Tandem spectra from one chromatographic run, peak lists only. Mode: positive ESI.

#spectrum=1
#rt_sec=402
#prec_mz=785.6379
m/e	Intensity
783.0623	15
185.0758	42
184.0730	100
124.9999	7
86.0976	3
END

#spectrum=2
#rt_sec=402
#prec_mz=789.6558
m/e	Intensity
785.5832	4
784.5771	6
772.5799	5
731.6005	100
730.4805	40
729.4771	3
606.4905	8
185.0766	2
184.0734	32
END

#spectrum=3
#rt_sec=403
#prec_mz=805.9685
m/e	Intensity
797.5953	2
786.5858	14
785.5811	62
784.5814	100
783.5687	4
782.5544	4
747.5695	19
747.4883	15
746.4756	5
623.4993	15
622.4831	3
601.5139	3
185.0768	5
184.0730	75
END

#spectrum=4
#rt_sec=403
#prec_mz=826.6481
m/e	Intensity
768.5768	100
767.5744	11
185.0769	2
184.0733	13
END

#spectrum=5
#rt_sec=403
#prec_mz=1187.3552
m/e	Intensity
1187.3409	69
810.5972	9
808.5763	17
807.5566	8
806.5594	34
796.5756	9
786.5838	8
785.5896	19
784.5805	100
772.5823	42
766.5729	11
759.5718	11
758.5598	19
184.0735	12
END

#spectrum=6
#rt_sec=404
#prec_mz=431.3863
m/e	Intensity
431.3880	100
237.0842	18
206.1264	1
195.0368	10
167.0963	2
166.0944	2
165.0913	57
164.0873	1
153.0854	2
137.0941	3
125.1344	2
111.1190	2
97.1050	2
83.0877	1
END

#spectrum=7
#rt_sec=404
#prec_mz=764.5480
m/e	Intensity
764.5520	100
705.4808	17
623.4993	1
581.4926	2
579.5333	49
559.5060	1
184.0733	1
146.9820	1
END

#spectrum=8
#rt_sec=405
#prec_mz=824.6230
m/e	Intensity
824.6152	37
766.5727	100
184.0738	16
END

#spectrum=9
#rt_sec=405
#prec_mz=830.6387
m/e	Intensity
830.6320	16
772.5831	100
771.4916	5
647.4975	3
184.0735	13
END

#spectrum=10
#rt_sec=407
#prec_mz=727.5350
m/e	Intensity
727.5328	100
709.5202	2
586.5239	7
585.5185	1
584.5031	1
583.5174	1
486.2884	1
367.2684	2
366.2666	6
365.2651	6
364.2792	7
363.2805	11
362.2779	11
361.2750	5
END

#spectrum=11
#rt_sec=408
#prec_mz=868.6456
m/e	Intensity
868.6511	18
810.5991	100
184.0734	10
END

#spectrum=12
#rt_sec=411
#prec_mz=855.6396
m/e	Intensity
797.6013	100
796.6215	2
796.5945	13
796.5159	2
795.6100	2
768.5780	6
734.5586	3
500.2972	3
186.0809	6
185.0782	3
184.0739	18
END

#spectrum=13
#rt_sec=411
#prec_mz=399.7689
m/e	Intensity
399.7707	26
339.2207	14
322.2065	2
321.2098	100
319.2045	4
313.2063	5
295.1948	23
163.0139	3
162.9456	3
124.9985	3
86.0990	3
END

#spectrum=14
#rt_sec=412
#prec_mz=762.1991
m/e	Intensity
759.1410	2
186.0778	5
185.0763	26
184.0731	100
124.9999	5
86.0976	2
END

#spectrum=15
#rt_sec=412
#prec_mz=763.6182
m/e	Intensity
761.1355	4
187.0809	4
186.0775	33
185.0762	45
184.0732	100
124.9996	2
END

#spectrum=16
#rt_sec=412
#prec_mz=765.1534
m/e	Intensity
763.5975	17
762.5698	7
761.5959	9
761.5616	14
705.4673	6
580.5519	29
580.5288	73
579.5306	67
327.2911	6
187.0831	16
186.0770	60
185.0754	52
184.0728	100
124.9989	6
END

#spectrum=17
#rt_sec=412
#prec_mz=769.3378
m/e	Intensity
761.5853	22
760.5811	100
185.0763	3
184.0735	32
END

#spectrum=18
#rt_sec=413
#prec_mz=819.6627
m/e	Intensity
761.5847	100
760.5811	9
185.0763	2
184.0734	15
END

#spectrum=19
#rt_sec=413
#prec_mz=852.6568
m/e	Intensity
852.6525	15
794.6032	100
184.0731	11
END

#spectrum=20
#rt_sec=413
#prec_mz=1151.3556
m/e	Intensity
1151.3568	33
784.5820	3
783.5639	11
782.5635	100
781.5674	3
762.5853	3
761.5833	15
760.5808	95
758.5662	2
745.5872	4
723.4881	5
599.5032	3
184.0735	8
END

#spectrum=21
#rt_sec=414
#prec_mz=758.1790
m/e	Intensity
185.0763	2
184.0743	100
END

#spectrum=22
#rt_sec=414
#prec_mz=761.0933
m/e	Intensity
759.1417	2
758.1393	4
496.3387	2
185.0765	9
184.0739	100
125.0008	6
86.0986	3
END

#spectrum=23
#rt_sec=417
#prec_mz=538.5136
m/e	Intensity
538.5162	16
521.1364	7
520.5076	100
505.1062	8
502.4991	9
490.4981	3
417.0333	5
283.0498	11
282.2799	9
282.0500	4
281.0514	8
264.2690	66
252.2696	6
236.2384	9
END

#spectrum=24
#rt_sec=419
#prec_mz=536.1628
m/e	Intensity
536.1669	100
519.1389	31
503.1093	41
415.0352	24
359.0293	2
341.0352	2
341.0178	13
326.9658	17
299.0625	11
281.0519	97
265.0170	4
221.0848	7
149.0474	3
147.0658	9
END

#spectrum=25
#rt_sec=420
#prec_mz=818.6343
m/e	Intensity
810.5952	22
760.5822	100
633.5786	5
184.0743	24
END

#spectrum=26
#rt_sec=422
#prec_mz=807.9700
m/e	Intensity
788.5994	24
787.6002	100
786.5964	90
749.5046	4
625.5122	3
185.0761	5
184.0734	50
END

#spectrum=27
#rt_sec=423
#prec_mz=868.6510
m/e	Intensity
868.6488	16
810.5974	100
184.0732	11
END

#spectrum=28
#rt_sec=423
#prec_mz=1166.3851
m/e	Intensity
787.6029	11
786.5969	100
761.5818	4
760.5787	43
184.0727	7
END

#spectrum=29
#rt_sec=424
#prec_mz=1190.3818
m/e	Intensity
1190.3799	35
833.5782	2
811.5994	4
810.5929	10
809.5809	11
808.5782	100
787.6032	15
786.5946	81
784.5826	3
782.5671	2
760.5826	5
749.5071	5
625.5188	3
184.0738	7
END

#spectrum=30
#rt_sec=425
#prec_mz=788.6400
m/e	Intensity
786.0714	13
526.3765	2
186.0782	27
185.0764	55
184.0736	100
125.0005	6
86.0981	3
END

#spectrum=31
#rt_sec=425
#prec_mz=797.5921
m/e	Intensity
789.5989	5
788.6004	5
787.5978	10
786.5971	100
749.5028	14
656.5562	2
625.5150	11
603.5353	3
185.0768	5
184.0734	48
END

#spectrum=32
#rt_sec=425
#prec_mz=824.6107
m/e	Intensity
824.6027	100
821.8945	2
820.6093	1
811.5870	1
766.6049	1
766.5690	2
765.4817	14
745.5585	1
198.0875	1
184.0735	13
162.9579	1
END

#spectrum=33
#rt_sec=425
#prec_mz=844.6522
m/e	Intensity
844.6487	14
786.5964	100
184.0739	12
END

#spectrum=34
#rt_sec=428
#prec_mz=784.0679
m/e	Intensity
784.0642	2
782.5595	2
780.5505	4
763.5911	4
762.5889	5
761.5790	4
760.5828	4
759.5707	2
758.5679	2
724.4960	2
600.4963	3
185.0770	6
184.0736	100
125.0003	3
END

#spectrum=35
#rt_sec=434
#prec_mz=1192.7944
m/e	Intensity
1192.7966	100
1175.7783	7
1119.7092	11
1063.6451	14
1045.6409	2
1007.5842	9
899.6037	1
897.5661	1
812.6124	4
787.5991	4
786.5973	7
552.5347	2
534.5239	4
259.1683	19
END

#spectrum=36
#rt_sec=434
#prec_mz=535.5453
m/e	Intensity
517.5149	24
505.5153	6
283.2822	13
282.2789	13
271.2822	2
270.2794	2
265.2713	100
264.2685	96
253.2719	8
252.2680	8
END

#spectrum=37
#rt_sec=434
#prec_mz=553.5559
m/e	Intensity
535.5249	100
517.5150	18
505.5139	6
283.2819	11
282.2783	10
265.2716	68
264.2682	63
253.2711	6
252.2675	7
END

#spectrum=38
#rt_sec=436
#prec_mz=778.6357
m/e	Intensity
760.5632	3
720.5861	100
637.5491	23
394.2974	7
393.2959	11
392.2927	7
390.2766	9
389.3037	21
387.2798	17
386.2758	25
385.2738	11
184.0726	17
END

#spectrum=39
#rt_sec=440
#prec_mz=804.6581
m/e	Intensity
804.6525	25
746.6018	100
184.0731	14
END

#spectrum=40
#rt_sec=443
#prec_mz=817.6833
m/e	Intensity
817.6723	58
759.6331	100
758.5172	5
184.0733	30
END

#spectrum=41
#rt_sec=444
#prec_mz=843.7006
m/e	Intensity
843.6884	17
785.6479	100
184.0737	19
END

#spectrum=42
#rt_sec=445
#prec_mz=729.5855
m/e	Intensity
711.5467	7
588.5391	58
587.5374	4
461.2845	7
460.2826	5
393.2950	50
392.2933	54
340.2922	6
339.2899	5
338.2771	95
337.2741	100
308.3017	5
307.2978	7
294.3152	4
END

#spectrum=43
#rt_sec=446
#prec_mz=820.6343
m/e	Intensity
820.6250	60
762.5987	100
184.0741	19
END

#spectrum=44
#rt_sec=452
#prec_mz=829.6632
m/e	Intensity
829.6644	48
771.6036	100
770.6011	6
184.0740	16
END

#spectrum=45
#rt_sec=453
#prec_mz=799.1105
m/e	Intensity
799.1023	34
790.6171	12
789.6151	31
788.6185	37
787.6073	13
786.6014	18
785.6340	9
785.5695	8
763.5987	8
605.0725	12
411.0461	39
217.0182	18
185.0768	11
184.0742	100
END

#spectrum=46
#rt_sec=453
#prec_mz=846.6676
m/e	Intensity
846.6610	18
788.6108	100
184.0741	11
END

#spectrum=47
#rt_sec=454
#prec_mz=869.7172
m/e	Intensity
869.7103	18
811.6630	100
811.5853	7
184.0735	17
END

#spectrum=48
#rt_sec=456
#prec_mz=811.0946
m/e	Intensity
793.6578	3
788.6155	12
774.5741	3
752.5239	9
751.5234	23
628.5345	5
627.5308	19
606.5523	2
605.5504	7
184.0737	100
146.9824	4
125.0001	2
END

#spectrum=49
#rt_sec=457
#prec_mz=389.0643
m/e	Intensity
389.0675	6
371.0552	19
195.0367	100
134.9792	4
116.9690	26
END

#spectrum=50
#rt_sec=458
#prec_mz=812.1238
m/e	Intensity
812.1260	5
793.6579	2
752.5260	3
628.5314	3
185.0765	3
184.0738	100
125.0004	3
END

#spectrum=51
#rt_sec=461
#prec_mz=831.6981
m/e	Intensity
831.6903	100
773.6454	78
772.6115	2
184.0736	32
END

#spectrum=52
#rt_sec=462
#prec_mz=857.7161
m/e	Intensity
857.7099	8
799.6539	100
195.0361	57
184.0735	16
116.9672	4
END

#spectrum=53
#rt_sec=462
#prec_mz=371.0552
m/e	Intensity
371.0521	100
353.0473	11
329.0193	9
310.9940	12
293.0006	5
268.9502	10
268.2598	9
232.9790	3
195.0361	73
161.0310	2
118.9794	2
116.9691	28
114.9519	3
59.0632	5
END

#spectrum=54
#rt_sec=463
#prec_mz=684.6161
m/e	Intensity
667.5866	17
667.4642	22
649.5719	100
607.3821	5
555.3411	9
551.3380	10
537.4895	14
495.2734	4
495.2583	15
439.3435	6
439.2046	10
383.3120	7
369.3321	4
341.3034	14
END

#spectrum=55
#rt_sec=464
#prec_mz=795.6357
m/e	Intensity
795.6274	100
793.1042	1
793.0510	1
736.5566	22
612.5662	11
184.0739	2
END

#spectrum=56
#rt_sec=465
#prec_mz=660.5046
m/e	Intensity
643.5283	48
643.4772	10
625.5164	52
625.4677	33
483.3840	100
361.2721	15
339.2900	85
337.2719	13
313.2740	6
287.2367	13
285.1735	5
269.2257	9
203.1819	5
117.0373	7
END

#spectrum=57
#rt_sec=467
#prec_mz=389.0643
m/e	Intensity
389.0688	6
371.0548	21
195.0362	100
152.9898	2
134.9786	4
116.9684	26
END

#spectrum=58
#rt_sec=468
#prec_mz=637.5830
m/e	Intensity
620.5288	18
602.5201	100
340.2920	22
339.2885	21
338.2772	19
337.2739	19
END

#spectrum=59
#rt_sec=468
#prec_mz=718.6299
m/e	Intensity
717.0567	4
683.4542	13
658.4729	10
641.5353	12
376.2313	6
320.2016	15
319.1922	6
184.0708	100
100.1140	53
END

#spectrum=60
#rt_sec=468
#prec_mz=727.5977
m/e	Intensity
727.5951	100
710.6181	6
686.4436	17
686.4164	2
668.5099	4
668.4523	6
642.5240	1
642.5011	17
630.4838	4
533.3500	5
59.0648	14
END

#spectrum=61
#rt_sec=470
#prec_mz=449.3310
m/e	Intensity
449.3367	55
419.8995	5
419.8158	12
419.3134	100
410.8233	4
410.3040	21
391.0599	4
272.9714	7
253.0963	4
222.0208	4
196.0356	7
195.0352	14
162.9498	6
59.0627	45
END

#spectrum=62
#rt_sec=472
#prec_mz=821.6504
m/e	Intensity
821.6429	100
763.6000	28
762.5706	22
638.5820	10
185.0766	1
184.0733	5
END

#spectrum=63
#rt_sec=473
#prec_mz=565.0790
m/e	Intensity
547.0742	3
371.0540	100
353.0578	3
353.0378	2
329.0091	17
328.9955	3
310.9969	5
268.9440	6
195.0354	23
116.9701	5
END

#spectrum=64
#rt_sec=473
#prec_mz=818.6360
m/e	Intensity
818.6277	58
800.6653	2
799.6612	2
760.5815	100
759.5667	3
184.0748	17
END

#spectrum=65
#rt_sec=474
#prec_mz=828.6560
m/e	Intensity
821.6399	24
810.7014	5
810.6723	21
793.6207	7
777.5902	8
770.5983	100
769.4678	8
768.5345	7
687.5449	4
666.6405	20
648.6496	7
648.6196	6
630.6069	4
184.0739	41
END

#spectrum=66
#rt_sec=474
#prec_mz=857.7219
m/e	Intensity
799.6564	100
798.6334	4
184.0731	15
END

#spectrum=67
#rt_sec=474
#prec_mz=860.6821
m/e	Intensity
860.6922	15
835.6769	2
835.6399	4
831.1208	3
830.6482	2
830.6271	2
809.6373	2
802.6237	100
776.5912	2
750.5639	2
677.5424	3
184.0710	10
END

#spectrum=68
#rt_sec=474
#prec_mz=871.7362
m/e	Intensity
871.7325	12
813.6793	100
184.0740	16
END

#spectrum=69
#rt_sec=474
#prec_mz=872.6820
m/e	Intensity
814.6806	100
813.6800	7
184.0733	16
END

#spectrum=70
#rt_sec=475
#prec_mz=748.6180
m/e	Intensity
748.6129	100
607.5620	32
311.2963	1
184.0733	18
END

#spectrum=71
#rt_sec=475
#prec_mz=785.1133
m/e	Intensity
767.6566	32
766.6548	100
622.6040	7
605.6091	15
604.5986	53
589.6101	3
588.6061	8
587.5924	5
586.5897	11
574.5943	5
282.2749	5
264.2682	48
252.2668	4
184.0735	19
END

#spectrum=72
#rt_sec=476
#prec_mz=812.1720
m/e	Intensity
810.6506	93
809.6503	76
794.6779	13
793.6715	67
788.6664	41
787.6669	58
776.5861	17
752.5807	20
751.5750	20
750.5807	30
631.6202	24
626.5813	18
264.2689	18
184.0737	100
END

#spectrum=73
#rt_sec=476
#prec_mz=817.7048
m/e	Intensity
813.6887	5
810.6431	3
809.6585	3
799.6695	4
759.6388	4
759.5688	100
758.5787	7
655.6410	8
637.6280	4
186.0794	10
185.0772	8
184.0735	37
END

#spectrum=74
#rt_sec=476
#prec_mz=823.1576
m/e	Intensity
823.1571	34
810.6450	100
809.6456	77
777.5907	16
776.5955	16
764.6038	12
751.5754	11
750.5748	31
653.6054	9
652.5886	14
639.5964	12
627.5908	11
626.5891	13
184.0725	37
END

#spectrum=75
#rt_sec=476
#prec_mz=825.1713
m/e	Intensity
825.1677	24
820.1439	3
814.6808	76
813.6828	100
807.6582	4
795.6066	5
777.5959	27
776.5898	31
766.5586	8
653.5954	9
652.6049	15
185.0732	6
184.0731	63
125.0027	4
END

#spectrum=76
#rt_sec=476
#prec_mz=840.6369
m/e	Intensity
840.6423	100
837.9145	1
835.6668	3
822.6691	1
782.5636	37
776.5924	5
660.6229	1
652.5956	3
184.0733	18
END

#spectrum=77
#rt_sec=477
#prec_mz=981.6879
m/e	Intensity
981.6866	23
787.6636	100
787.5942	3
184.0731	13
END

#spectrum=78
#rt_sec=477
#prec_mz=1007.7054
m/e	Intensity
1007.7067	22
813.6805	100
184.0733	12
END

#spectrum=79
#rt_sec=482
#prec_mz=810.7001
m/e	Intensity
792.6685	100
751.5781	53
750.5759	5
648.6284	6
630.6170	45
627.5856	29
626.5820	4
614.6207	2
612.6064	13
264.2687	19
262.2532	5
184.0738	28
END

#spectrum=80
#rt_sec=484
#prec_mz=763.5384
m/e	Intensity
617.5107	10
195.0358	88
185.0762	15
184.0733	100
116.9680	5
END

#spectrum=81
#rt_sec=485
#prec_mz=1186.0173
m/e	Intensity
1186.0128	37
617.5088	100
591.4930	40
END

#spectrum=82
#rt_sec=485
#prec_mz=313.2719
m/e	Intensity
313.2741	100
257.2564	6
239.2348	1
205.0908	2
205.0796	1
149.0235	15
91.0638	2
91.0563	11
85.1039	2
83.0899	2
71.0880	2
57.0746	3
57.0376	2
55.0590	1
END

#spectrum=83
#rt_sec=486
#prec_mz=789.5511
m/e	Intensity
789.5612	13
771.6532	2
195.0367	58
186.0779	5
185.0773	14
184.0747	100
116.9697	3
END

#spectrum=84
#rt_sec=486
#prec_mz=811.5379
m/e	Intensity
811.5317	36
809.6367	6
793.6708	50
787.6710	6
752.5833	36
752.5181	4
631.6198	17
628.5968	17
617.5099	100
613.6149	8
263.2578	5
262.2542	5
217.0193	42
184.0741	59
END

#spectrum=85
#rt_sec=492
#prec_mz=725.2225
m/e	Intensity
725.2266	100
722.8734	2
664.9999	18
643.5528	10
643.5259	9
621.0420	33
603.0310	11
560.9767	2
445.0148	4
427.0100	12
324.9001	3
195.0371	26
116.9687	5
59.0637	14
END

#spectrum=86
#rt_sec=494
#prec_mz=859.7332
m/e	Intensity
859.7288	21
801.6790	100
184.0739	17
END

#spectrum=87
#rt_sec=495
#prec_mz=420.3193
m/e	Intensity
420.3198	100
411.3148	28
403.1424	3
385.3447	3
325.0494	6
325.0373	3
313.0009	6
264.2719	5
222.0233	3
167.0677	3
162.9465	14
149.0606	4
108.0526	4
107.0504	12
END

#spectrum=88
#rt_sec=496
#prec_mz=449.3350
m/e	Intensity
449.3380	100
431.0210	6
428.8203	6
420.3223	31
419.8298	9
419.8139	5
331.0064	6
255.0996	6
254.0948	4
253.0875	6
196.0405	7
195.0366	23
116.9699	9
59.0629	95
END

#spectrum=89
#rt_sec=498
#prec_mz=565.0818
m/e	Intensity
565.0829	7
371.0525	100
329.0103	12
311.0011	4
268.9511	3
195.0365	22
116.9709	2
END

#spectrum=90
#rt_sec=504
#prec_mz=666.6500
m/e	Intensity
666.6410	100
649.5556	3
648.6305	9
631.5571	11
630.6141	2
608.5965	2
590.5753	1
369.3493	14
339.2845	1
337.2717	3
311.2960	9
282.2773	1
264.2682	1
59.0630	6
END

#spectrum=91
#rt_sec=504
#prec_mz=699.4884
m/e	Intensity
699.4900	100
697.2573	2
681.6042	7
681.5712	1
664.5895	1
639.4757	1
617.5133	2
601.5122	25
579.5328	19
454.3659	1
415.3367	1
369.3503	2
341.3022	3
327.2263	1
END

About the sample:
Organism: Homo sapiens
This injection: method: positive mode QTOF; clinical group: healthy control; material: fasted plasma
Project: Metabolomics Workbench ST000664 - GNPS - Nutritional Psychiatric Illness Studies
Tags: Metabolomics Workbench, ST000664, MS analysis
